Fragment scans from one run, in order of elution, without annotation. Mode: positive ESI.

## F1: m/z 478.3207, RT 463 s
Ion m/z	INTENSITY
81.0223	8
126.0685	7
139.0247	8
155.0059	8
155.1569	8
184.0768	7
235.1671	8
249.1411	7
265.1797	7
270.7929	8
296.1725	8
325.2613	7
329.2020	8
336.2620	8
340.0196	8
341.3001	9
374.7817	7
415.4303	7
434.2593	10
435.2630	7
476.4112	7
478.3217	100

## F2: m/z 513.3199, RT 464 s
Ion m/z	INTENSITY
86.0968	15
96.0878	13
98.9846	18
104.1084	21
105.1074	19
112.0812	10
112.1170	10
118.0879	12
123.0798	10
124.0875	11
125.0015	12
173.0204	25
184.0745	21
209.1869	10
261.2321	11
267.2584	11
298.0156	11
341.3042	100
342.3076	30
344.3214	11
379.2316	12
510.3958	12

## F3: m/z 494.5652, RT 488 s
Ion m/z	INTENSITY
93.0720	6
104.1070	13
133.1167	6
140.0706	9
145.1062	7
149.0235	7
155.0132	6
161.0805	6
185.0732	6
215.1543	7
229.0705	6
236.0974	6
245.0693	7
270.1290	7
307.1855	9
377.2636	6
447.3134	6
461.3545	7
467.8543	6
471.8571	7
478.3389	7
494.5663	100

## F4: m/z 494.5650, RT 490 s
Ion m/z	INTENSITY
104.1071	9
105.0707	9
115.0852	8
119.0849	10
124.9971	8
132.1004	9
140.0743	9
184.0741	13
185.0787	7
199.1472	7
207.1078	9
209.1122	7
244.1803	8
270.3152	11
299.1664	8
305.2551	7
314.2284	8
328.3155	7
347.1749	7
435.2853	10
468.8354	8
494.5667	100

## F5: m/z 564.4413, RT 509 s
Ion m/z	INTENSITY
98.9845	11
104.1084	100
111.1131	15
125.0012	23
126.0059	13
132.1072	17
137.1303	12
149.0235	20
164.1223	13
166.0993	13
184.0724	62
219.1747	17
257.2730	13
270.2807	37
271.3295	13
283.2786	17
292.1015	11
335.2274	12
352.1595	14
434.1810	11
562.4258	26
564.4414	64

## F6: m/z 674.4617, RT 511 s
Ion m/z	INTENSITY
89.0620	15
184.0713	38
219.2115	15
220.1779	19
267.1262	100
282.2809	16
319.2530	15
321.2011	21
323.1492	15
323.1849	80
343.2255	17
349.2743	19
361.2294	15
373.2073	18
395.2391	17
415.1741	32
433.1877	25
434.1868	16
489.2408	55
527.3077	20
535.5045	21
614.3622	16

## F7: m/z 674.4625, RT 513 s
Ion m/z	INTENSITY
184.0722	36
267.1236	100
268.1265	17
286.3113	16
321.2335	18
323.1866	96
324.1888	29
364.2639	14
376.4654	14
415.1735	39
416.1715	18
416.2289	16
421.2563	15
433.1867	27
434.1842	19
471.2381	21
473.2563	14
489.2476	41
490.2508	15
527.2954	30
528.3027	25
545.3165	15

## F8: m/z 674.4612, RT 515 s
Ion m/z	INTENSITY
135.0479	13
184.0730	33
219.1769	17
252.0517	12
267.1214	100
267.1675	15
268.1285	20
323.1855	96
324.1900	43
391.2757	17
403.8354	12
415.1740	47
416.1837	22
433.1847	38
434.1859	15
471.2410	34
472.2403	15
489.2506	29
490.2505	26
527.3042	36
545.3115	17
546.3118	22

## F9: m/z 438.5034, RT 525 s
Ion m/z	INTENSITY
93.0893	12
98.9854	10
101.0709	11
107.0524	14
109.0671	17
119.0837	10
121.1009	10
123.1152	12
135.1195	10
137.0622	13
154.0643	11
182.0783	12
225.8717	10
237.1862	10
242.0231	11
298.3074	11
324.3583	10
335.2191	17
336.2289	11
361.3051	10
380.1729	14
438.5043	100

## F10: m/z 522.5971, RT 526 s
Ion m/z	INTENSITY
80.0909	7
95.0869	10
97.0645	9
124.0941	7
150.0979	8
151.0810	11
155.0874	8
184.0730	24
204.9420	7
242.1869	7
264.2672	7
270.3088	7
271.2998	8
284.2494	7
296.2029	10
300.2949	7
339.2902	8
348.3604	8
353.9673	8
517.7419	7
520.5771	9
522.6006	100

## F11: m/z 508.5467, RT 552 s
Ion m/z	INTENSITY
101.0715	6
101.0930	3
111.1153	4
123.0866	4
124.0854	3
130.0998	3
147.0742	3
153.0717	4
180.1817	3
184.0707	5
211.1265	3
214.2167	3
242.2912	3
254.2829	7
256.2632	9
282.3156	5
284.2914	5
286.3078	4
339.2796	3
339.3418	3
406.4524	4
508.5469	100

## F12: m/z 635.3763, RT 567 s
Ion m/z	INTENSITY
177.0918	30
184.0725	21
187.0725	13
205.0844	20
209.0820	13
211.0989	32
212.1015	17
213.0745	16
233.0827	13
251.0915	37
259.1382	14
268.2992	16
269.1044	15
271.1198	16
307.1559	14
320.1688	18
325.1589	25
359.1620	14
463.2380	19
575.3577	20
632.4158	34
635.3764	100

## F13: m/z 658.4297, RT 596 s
Ion m/z	INTENSITY
111.0796	11
116.0682	7
133.0800	7
197.0775	8
209.1885	8
220.1396	7
246.1490	19
247.1385	10
265.1363	12
272.1289	7
274.1432	24
279.0869	9
292.1538	22
335.2018	7
354.1991	7
466.3293	10
486.2803	10
546.3054	22
577.4534	9
580.4331	8
599.4201	9
658.4288	100

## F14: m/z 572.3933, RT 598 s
Ion m/z	INTENSITY
174.1263	12
202.1244	18
203.1265	5
211.0950	6
220.1328	9
230.1187	10
248.1285	36
250.1378	5
254.2451	5
266.1373	21
267.1461	6
283.2820	5
288.1219	8
348.1445	5
400.2479	26
401.2518	15
460.2668	35
461.2694	12
512.3693	25
513.3745	11
514.3774	7
572.3911	100

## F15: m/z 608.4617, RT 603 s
Ion m/z	INTENSITY
133.0894	27
184.0742	33
189.1271	21
190.1262	38
217.1236	56
235.1344	35
248.1252	21
258.1490	64
269.2496	24
270.2794	18
276.1598	100
277.1642	33
279.0887	23
322.1653	78
336.1808	42
364.1721	27
365.1767	18
382.1862	24
434.2896	67
448.3012	28
494.3185	28
606.4336	53

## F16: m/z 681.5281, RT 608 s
Ion m/z	INTENSITY
132.0980	18
135.0802	17
163.0738	24
181.0497	65
182.0595	20
184.0740	43
185.0805	31
207.0675	43
209.0806	26
210.0849	19
235.0559	38
239.0923	28
253.0687	100
254.0810	17
363.2649	30
476.4671	19
538.5203	32
577.4461	21
677.4277	22
678.4242	44
678.5383	19
679.4365	77

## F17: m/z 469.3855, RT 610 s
Ion m/z	INTENSITY
95.0830	5
108.0852	6
148.8900	5
172.1429	6
173.1301	6
204.0352	5
212.1991	5
214.7608	5
228.2376	6
232.2858	5
242.2465	7
243.2832	8
254.2799	8
268.2699	5
417.9536	5
465.2179	5
466.4974	68
466.5315	27
467.5038	33
467.5126	17
467.5348	35
469.3846	100

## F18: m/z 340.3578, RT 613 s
Ion m/z	INTENSITY
82.0681	7
83.0866	8
86.0950	8
88.0745	15
91.0548	7
125.0061	7
143.1328	7
149.0988	8
151.0372	8
151.1080	8
183.1340	7
184.0751	29
236.2377	16
237.0913	7
238.0534	7
240.2294	8
264.2695	12
266.2748	7
271.3178	7
284.2918	9
296.2968	7
340.3580	100

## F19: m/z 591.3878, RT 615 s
Ion m/z	INTENSITY
121.0668	6
124.9994	7
139.0785	14
153.0570	8
167.0716	11
169.0871	11
195.0670	18
211.0648	11
213.0766	44
214.0800	11
309.2065	8
419.2405	10
421.2524	6
479.2652	21
480.2673	8
481.2731	9
533.3798	9
535.3290	8
547.4389	8
589.3993	8
589.4722	8
591.3892	100

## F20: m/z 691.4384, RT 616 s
Ion m/z	INTENSITY
111.1216	9
118.0892	8
124.0880	9
184.0741	57
205.0874	23
233.0831	13
233.1169	11
251.0941	19
269.1056	21
270.1073	8
304.1692	8
311.2593	9
325.1665	22
339.3564	10
368.2722	9
452.1913	8
579.3116	11
631.4249	14
632.4191	16
688.4755	30
689.4835	18
691.4409	100

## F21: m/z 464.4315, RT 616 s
Ion m/z	INTENSITY
89.0591	51
99.1161	41
130.0635	43
133.0942	42
153.0840	43
159.0862	50
177.1162	59
195.1221	56
204.0809	46
211.8202	47
212.2457	44
215.1749	46
228.2460	44
249.1473	44
252.1717	48
254.2519	100
279.2017	48
284.2833	47
315.9045	56
402.7937	46
403.3915	73
461.3549	73

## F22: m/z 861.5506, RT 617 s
Ion m/z	INTENSITY
184.0748	15
321.1317	17
415.1769	100
416.1791	22
471.2377	47
472.2437	25
473.2448	25
527.2996	66
528.3005	49
563.2282	21
564.2335	29
581.2349	56
582.2490	15
637.3010	24
639.3200	13
639.4552	15
675.3497	20
693.3622	15
731.4110	26
859.5325	14
859.5786	14
861.5443	13

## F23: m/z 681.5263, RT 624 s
Ion m/z	INTENSITY
101.0750	24
163.0745	17
181.0500	37
181.0791	19
184.0738	20
185.0831	17
207.0685	20
214.1261	16
251.0921	35
253.0704	61
262.1410	19
269.0997	28
290.1337	48
306.1356	17
308.1479	100
309.1608	18
325.1649	20
382.2237	19
538.5228	29
551.3443	19
607.3769	17
607.4044	22

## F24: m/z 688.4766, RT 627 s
Ion m/z	INTENSITY
110.0720	8
184.0778	13
205.0891	17
223.0961	10
233.0818	24
251.0925	77
252.0957	34
269.1037	50
307.1514	15
308.1505	15
311.1112	9
325.1694	35
381.2246	8
464.2110	9
516.3288	11
519.2870	11
628.4532	8
631.4154	15
632.4311	8
685.4326	21
686.4557	26
688.4767	100

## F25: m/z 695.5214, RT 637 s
Ion m/z	INTENSITY
118.0858	5
120.0640	7
184.0748	9
189.1683	5
200.0880	5
200.1499	5
207.0648	5
212.0806	5
253.0748	7
253.9297	5
256.1346	7
274.1461	16
275.1486	5
284.1234	5
302.1394	14
309.1415	9
320.1492	100
321.1541	15
394.2232	6
506.3488	6
507.3507	6
607.3935	8

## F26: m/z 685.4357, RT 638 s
Ion m/z	INTENSITY
133.0891	4
147.1125	4
184.0731	7
207.0961	3
251.0961	6
251.7391	3
266.0150	3
326.1720	3
419.3811	3
495.2663	5
496.2574	4
497.2746	7
552.3284	10
553.3366	6
608.3925	5
609.4039	5
624.4812	3
634.7260	3
650.5081	3
665.4418	4
665.4736	8
685.4344	100

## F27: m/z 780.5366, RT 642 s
Ion m/z	INTENSITY
81.0704	2
114.0956	5
116.0745	4
118.0862	3
119.0859	4
183.8095	3
184.0743	100
185.0767	3
361.2736	12
362.2733	3
387.2833	6
389.3070	7
495.2629	5
551.3333	8
552.3320	4
597.4864	4
607.3908	9
608.4012	5
663.4515	9
664.4675	8
723.4824	3
725.5245	3

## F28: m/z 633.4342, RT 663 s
Ion m/z	INTENSITY
130.8853	13
184.0751	15
195.0604	18
229.0555	13
236.0577	14
239.0603	26
241.0778	24
242.0710	13
253.1036	12
264.2641	15
297.1274	13
352.2936	13
361.1992	13
425.3129	12
447.2209	14
477.3178	14
479.4308	15
521.3038	30
523.3265	34
524.4349	13
631.5829	13
633.4350	100

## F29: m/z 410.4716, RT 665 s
Ion m/z	INTENSITY
83.0857	11
86.0913	10
109.1028	12
126.1286	12
135.1195	15
149.1327	11
153.0912	12
158.1873	12
181.1567	11
186.2161	13
201.1747	11
202.1628	12
205.1897	19
213.1150	14
214.2601	11
215.2593	13
219.2115	12
226.1645	13
279.1982	11
327.3184	12
357.2471	12
410.4724	100

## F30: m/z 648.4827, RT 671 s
Ion m/z	INTENSITY
103.0429	19
190.1221	24
226.1226	21
245.1146	30
263.1293	25
264.2696	24
286.1456	100
287.1490	21
304.1544	77
322.1650	53
350.1619	32
360.2162	25
378.2305	44
379.2284	22
388.2840	23
406.2253	38
407.2225	34
434.2885	20
462.2896	20
645.5107	20
646.4988	20
648.4877	29

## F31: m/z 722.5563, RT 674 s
Ion m/z	INTENSITY
110.1055	19
112.1192	20
135.0896	19
181.1596	19
184.0740	100
197.1355	19
257.0597	20
266.2864	28
269.2296	27
336.1408	27
340.2076	22
352.2556	19
361.2714	58
364.2600	19
434.3014	19
455.7788	23
531.3870	22
585.5244	37
622.1449	19
666.5259	25
679.4473	19
722.5487	51

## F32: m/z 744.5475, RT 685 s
Ion m/z	INTENSITY
83.0930	13
180.1042	13
184.0718	100
185.0777	25
231.1422	11
234.0890	15
241.0700	24
251.0906	79
252.0957	27
263.2311	12
269.0975	37
293.1185	12
309.1320	24
381.2287	14
575.3603	18
603.5286	47
604.5424	19
606.5473	16
635.3857	16
690.8275	12
742.5261	36
744.5374	41

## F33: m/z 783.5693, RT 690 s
Ion m/z	INTENSITY
124.9970	8
184.0739	100
204.1971	7
252.0925	8
257.2282	7
269.2247	8
335.3327	8
337.2814	11
348.3535	7
360.2289	8
361.2739	8
362.2755	15
363.2922	7
391.2086	7
441.2339	8
599.5096	7
640.5740	9
667.5058	8
734.0427	9
754.5250	7
779.1407	8
780.3341	7

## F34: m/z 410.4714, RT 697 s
Ion m/z	INTENSITY
86.1005	11
113.0640	15
123.0556	11
124.0899	13
132.1019	11
134.0656	12
152.1476	12
158.1523	13
163.9746	10
172.0465	12
184.0706	15
186.2216	11
193.1644	13
213.1153	12
240.2697	13
256.2632	14
287.1930	15
291.9455	12
308.3469	12
321.2974	13
326.3446	12
410.4740	100

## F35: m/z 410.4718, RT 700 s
Ion m/z	INTENSITY
86.1024	18
98.0975	13
121.1097	11
131.1585	10
133.0997	12
157.1067	13
165.1106	11
181.1622	11
184.0724	21
210.1283	12
214.1003	12
235.2127	11
242.2459	12
270.2861	12
279.2383	10
292.3092	12
293.1731	12
299.2009	12
311.1038	10
364.4065	10
406.0557	11
410.4754	100

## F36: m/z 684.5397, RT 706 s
Ion m/z	INTENSITY
91.0579	12
91.0901	15
147.1222	12
150.0955	14
163.0823	13
184.0847	15
207.0667	56
218.0123	13
225.0772	100
226.0821	13
232.2040	12
243.0847	17
264.1216	14
283.1345	11
333.1775	14
355.2172	14
384.3700	12
474.3517	12
505.4139	14
563.4928	10
637.5036	16
647.4293	12

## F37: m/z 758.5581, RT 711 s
Ion m/z	INTENSITY
116.0256	7
117.0901	7
167.0616	8
184.0746	100
185.0654	7
207.0279	7
230.8313	8
265.1086	7
299.0611	13
300.0633	9
320.1496	33
337.2836	7
355.2067	9
359.0264	11
429.0954	8
430.0823	8
463.9420	8
503.1165	10
504.1095	7
696.5586	7
754.5864	7
756.5410	90

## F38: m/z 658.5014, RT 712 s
Ion m/z	INTENSITY
151.0746	4
161.0596	9
179.0706	10
189.0571	4
207.0657	23
225.0766	100
226.0809	14
227.0876	4
243.0851	18
269.1052	5
337.2002	15
338.2090	5
355.2112	12
356.2108	4
489.3260	6
546.3803	9
549.3410	5
550.3522	4
601.4392	10
655.5141	5
656.4830	5
658.5038	68

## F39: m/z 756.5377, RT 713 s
Ion m/z	INTENSITY
90.9308	9
118.0835	8
122.0761	8
184.0745	57
269.2231	9
283.1154	8
285.0072	11
295.1022	9
299.0631	9
320.1528	21
321.1566	16
322.1624	9
338.2801	10
361.2738	24
362.2804	10
363.3252	9
392.2852	12
415.0304	8
429.0883	13
430.0771	8
503.1067	10
756.5379	100

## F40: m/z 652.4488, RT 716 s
Ion m/z	INTENSITY
101.0689	15
179.0705	28
192.1381	15
199.1695	15
207.0670	18
207.0963	16
225.0735	50
237.0759	15
250.7373	17
265.2830	19
282.2799	17
308.2526	21
337.1955	19
439.2144	22
494.5159	15
495.2690	100
496.2676	28
551.3292	33
552.3268	17
565.4436	17
607.3973	30
608.3994	18

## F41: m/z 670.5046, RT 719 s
Ion m/z	INTENSITY
118.0892	13
133.1054	12
149.1329	10
165.0890	11
176.1171	12
177.0839	22
193.1563	11
204.1378	10
239.0890	13
239.1079	12
249.1412	12
313.2428	12
396.3964	13
413.2979	10
439.1993	15
445.4536	12
558.3691	24
559.3947	22
623.5291	11
625.4690	12
667.3938	17
670.5023	100

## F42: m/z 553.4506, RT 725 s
Ion m/z	INTENSITY
101.0793	13
109.0663	37
125.0597	10
137.0629	14
153.0551	47
154.0574	12
181.0520	100
182.0595	27
199.0622	13
213.1276	13
252.2830	18
254.2443	10
254.3014	10
264.2659	28
270.3130	12
282.2867	11
296.3478	12
310.3128	10
311.3396	10
318.3232	12
550.5889	12
550.6448	11

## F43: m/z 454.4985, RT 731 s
Ion m/z	INTENSITY
85.0983	11
95.0831	9
99.1180	12
135.0757	9
212.2312	10
226.2530	27
227.2601	11
230.2439	10
231.2420	10
245.2625	13
254.2499	10
254.2840	30
258.2433	10
258.2786	17
272.2997	10
282.3159	9
286.3132	13
436.4934	15
437.5056	10
452.4713	10
452.5210	15
454.5013	100

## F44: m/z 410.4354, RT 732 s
Ion m/z	INTENSITY
95.0868	37
97.0978	26
109.0732	27
111.1193	43
116.0661	36
125.1326	28
133.0845	34
134.0609	31
137.0953	29
158.1572	33
165.1322	36
177.1656	36
181.1192	29
184.0744	36
187.1111	32
200.2144	30
202.1684	38
228.2378	44
232.2100	29
363.2344	30
373.3510	35
410.4370	100

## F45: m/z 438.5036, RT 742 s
Ion m/z	INTENSITY
57.0248	16
85.0670	14
89.8611	18
101.0709	18
109.1024	15
111.1172	14
124.0852	17
149.1002	19
188.2015	15
198.2168	16
211.2095	20
213.0861	13
217.1268	17
243.2460	15
245.9819	14
253.1572	15
268.1722	14
289.2920	14
312.3247	15
348.4314	16
436.4368	14
438.5023	100

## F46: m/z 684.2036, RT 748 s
Ion m/z	INTENSITY
132.1004	28
147.0650	26
149.0469	34
167.0563	25
221.0855	46
223.0824	23
225.0430	56
239.0973	32
281.0515	34
285.0164	22
299.0648	24
341.0194	75
342.0180	20
355.0720	100
356.0718	28
357.0699	32
359.0292	76
360.0296	22
361.0253	46
429.0898	94
430.0919	33
431.0971	22

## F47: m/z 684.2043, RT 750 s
Ion m/z	INTENSITY
147.0627	19
149.0456	32
207.0362	18
209.0260	20
221.0850	21
225.0443	48
239.0951	57
266.9991	75
285.0123	24
299.0633	22
341.0166	16
342.0111	21
355.0711	99
356.0722	28
357.0706	27
359.0309	71
360.0260	35
361.0275	28
418.9883	24
429.0918	100
430.0915	37
431.0853	24

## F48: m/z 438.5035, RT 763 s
Ion m/z	INTENSITY
85.1038	8
95.0908	9
96.0879	11
125.0792	9
148.0884	9
161.1362	9
163.9314	7
177.1394	7
186.2380	8
191.1475	8
212.2486	7
242.2871	9
247.2464	10
281.2648	7
284.3000	7
300.1782	9
307.2106	7
312.3251	9
332.1990	9
395.3521	7
408.2537	7
438.5067	100

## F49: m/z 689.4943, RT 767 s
Ion m/z	INTENSITY
124.0875	13
132.1003	13
184.0729	31
185.1679	13
195.0782	12
239.0941	12
302.0579	12
311.2579	12
313.1299	17
361.2749	12
365.7470	12
420.9869	12
429.0930	13
465.2568	15
466.2650	12
550.5216	12
551.5389	15
564.4326	13
565.5524	14
577.3681	21
687.5509	15
689.4964	100

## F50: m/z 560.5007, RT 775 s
Ion m/z	INTENSITY
97.1039	9
121.0792	7
139.1187	7
141.1659	7
248.0945	8
263.1638	6
266.2914	7
305.2417	7
346.2797	8
361.2792	6
376.4078	6
442.3044	6
461.4152	7
479.1967	6
515.4434	7
540.5405	7
545.7709	8
557.3531	7
557.3906	7
558.3109	6
558.5994	8
560.5015	100

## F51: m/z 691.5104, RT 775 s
Ion m/z	INTENSITY
97.0980	14
131.0858	11
148.0837	12
155.1472	12
184.0696	18
188.0983	13
226.1918	16
309.3290	12
355.2892	11
375.2401	15
397.3946	12
404.2276	13
438.9247	11
450.2832	13
550.5156	13
577.3760	12
650.3525	12
681.5858	15
688.5234	11
689.5010	61
689.6274	15
691.5101	100

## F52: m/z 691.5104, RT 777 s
Ion m/z	INTENSITY
101.0731	9
161.1641	11
184.0714	11
220.0220	9
223.0754	8
241.0749	7
310.2806	7
381.1545	8
408.3423	7
415.2806	8
428.2745	7
450.2451	7
477.3143	7
547.1461	7
550.5278	7
552.5554	7
579.3915	10
580.3696	15
581.3949	13
636.4464	7
689.4999	21
691.5110	100

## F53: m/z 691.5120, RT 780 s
Ion m/z	INTENSITY
150.1030	8
184.0744	18
195.0700	9
221.1083	8
223.0545	8
226.1348	11
241.0779	18
242.0696	9
243.0727	9
269.2446	8
338.2113	10
371.2344	8
522.2618	8
559.2125	7
570.5511	11
577.4662	9
578.3813	9
579.3905	11
613.5377	9
688.3015	8
689.5003	17
691.5103	100

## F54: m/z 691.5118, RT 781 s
Ion m/z	INTENSITY
86.0988	13
101.0711	12
124.0899	11
163.1232	12
177.0893	11
184.0805	12
242.0760	11
298.1478	16
335.1040	11
362.0465	11
390.3251	11
392.3463	12
550.5289	17
577.3691	18
579.3837	25
637.5501	12
639.0618	11
639.6548	12
649.5415	13
662.3453	11
689.4963	39
691.5088	100

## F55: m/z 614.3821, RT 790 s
Ion m/z	INTENSITY
105.0014	11
126.0553	15
138.0549	97
144.0670	26
168.0669	100
186.0800	30
204.0868	60
264.2690	84
265.2714	24
282.2814	31
357.0688	12
366.1378	39
367.1449	11
367.1930	10
490.4921	15
502.4995	30
503.5025	13
504.5185	12
520.5120	33
520.6091	16
521.5090	35
612.3511	20

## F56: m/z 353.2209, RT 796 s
Ion m/z	INTENSITY
83.0586	6
102.0646	6
121.0746	10
124.0880	35
125.0771	7
131.0651	10
148.0876	100
149.0886	12
172.0861	15
174.0967	6
178.0002	6
189.1136	14
190.1004	7
213.1152	7
230.1410	82
231.1389	8
243.0602	6
249.0907	7
254.1388	6
255.1320	7
256.1223	7
324.3224	9

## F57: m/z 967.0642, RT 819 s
Ion m/z	INTENSITY
147.0186	7
210.9732	9
222.9029	11
251.9821	7
272.9952	8
277.9075	7
290.9205	9
309.9020	8
373.0439	8
399.1909	8
596.7453	9
745.4883	8
773.6187	7
842.6625	7
911.2877	9
922.0097	100
922.1180	9
923.0081	28
924.0300	7
924.1019	8
949.4045	8
954.6793	12

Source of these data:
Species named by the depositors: Pseudomonas aeruginosa group
Acquired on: maXis
Material: sputum (uncultured)
Health: cystic fibrosis
Project: WinCF pH Experiments
